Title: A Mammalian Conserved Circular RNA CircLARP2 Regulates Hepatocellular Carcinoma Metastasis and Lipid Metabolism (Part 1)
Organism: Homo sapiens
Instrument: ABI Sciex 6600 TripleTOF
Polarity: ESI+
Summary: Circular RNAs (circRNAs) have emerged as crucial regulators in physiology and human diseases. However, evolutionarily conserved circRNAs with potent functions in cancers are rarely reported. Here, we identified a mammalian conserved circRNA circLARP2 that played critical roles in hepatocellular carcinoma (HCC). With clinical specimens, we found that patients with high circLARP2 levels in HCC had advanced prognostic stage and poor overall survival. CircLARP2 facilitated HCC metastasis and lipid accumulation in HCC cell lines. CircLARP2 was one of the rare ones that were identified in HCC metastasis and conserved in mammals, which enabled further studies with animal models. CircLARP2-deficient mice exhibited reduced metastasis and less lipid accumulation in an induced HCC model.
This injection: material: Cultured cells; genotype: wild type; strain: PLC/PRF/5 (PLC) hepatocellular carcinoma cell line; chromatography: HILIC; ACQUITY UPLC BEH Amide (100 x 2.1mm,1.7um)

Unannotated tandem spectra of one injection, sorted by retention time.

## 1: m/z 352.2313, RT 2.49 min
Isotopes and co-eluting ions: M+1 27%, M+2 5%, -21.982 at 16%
292.195,1.00|160.042,0.63|176.068,0.63|352.226,0.47|114.046,0.31|249.189,0.31|91.052,0.16

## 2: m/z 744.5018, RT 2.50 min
603.522,1.00|184.070,0.62|744.492,0.40|744.511,0.35|685.445,0.15|685.368,0.08|86.098,0.06|162.951,0.06|504.337,0.06|561.408,0.06

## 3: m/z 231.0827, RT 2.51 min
91.051,1.00|107.053,1.00|110.023,1.00|149.064,1.00|149.079,1.00|231.084,1.00

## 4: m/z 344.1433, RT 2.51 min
252.091,1.00|237.085,0.40|241.244,0.40|266.153,0.40|85.022,0.20|89.056,0.20|98.988,0.20|237.046,0.20|252.156,0.20|266.164,0.20

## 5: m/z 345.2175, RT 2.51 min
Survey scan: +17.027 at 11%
252.091,1.00|284.306,1.00|84.044,0.50|85.030,0.50|130.054,0.50|184.210,0.50|242.184,0.50|253.087,0.50|267.153,0.50|328.061,0.50

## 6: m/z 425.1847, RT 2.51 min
59.061,1.00|160.033,0.50|42.031,0.25|322.311,0.25

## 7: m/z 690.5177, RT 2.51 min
549.487,1.00|184.074,0.48|690.522,0.45|185.090,0.10|631.330,0.05|631.358,0.05

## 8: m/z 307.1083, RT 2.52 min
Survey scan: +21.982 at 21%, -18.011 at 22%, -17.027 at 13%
69.039,1.00|158.062,1.00|189.063,1.00

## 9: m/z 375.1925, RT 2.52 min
243.103,1.00|272.170,1.00|40.958,0.50|97.006,0.50|147.116,0.50|203.064,0.50|212.165,0.50|223.105,0.50|240.148,0.50|243.077,0.50

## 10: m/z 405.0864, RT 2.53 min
347.124,1.00

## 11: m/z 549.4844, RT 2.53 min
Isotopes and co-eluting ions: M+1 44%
549.480,1.00|69.072,0.40|97.102,0.40|137.130,0.40|81.066,0.20|95.082,0.20|104.106,0.20|109.101,0.20|121.094,0.20|123.117,0.20

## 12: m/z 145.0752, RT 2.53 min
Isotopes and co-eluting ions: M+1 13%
91.058,1.00|62.927,0.67|118.067,0.67|77.042,0.33|91.050,0.33
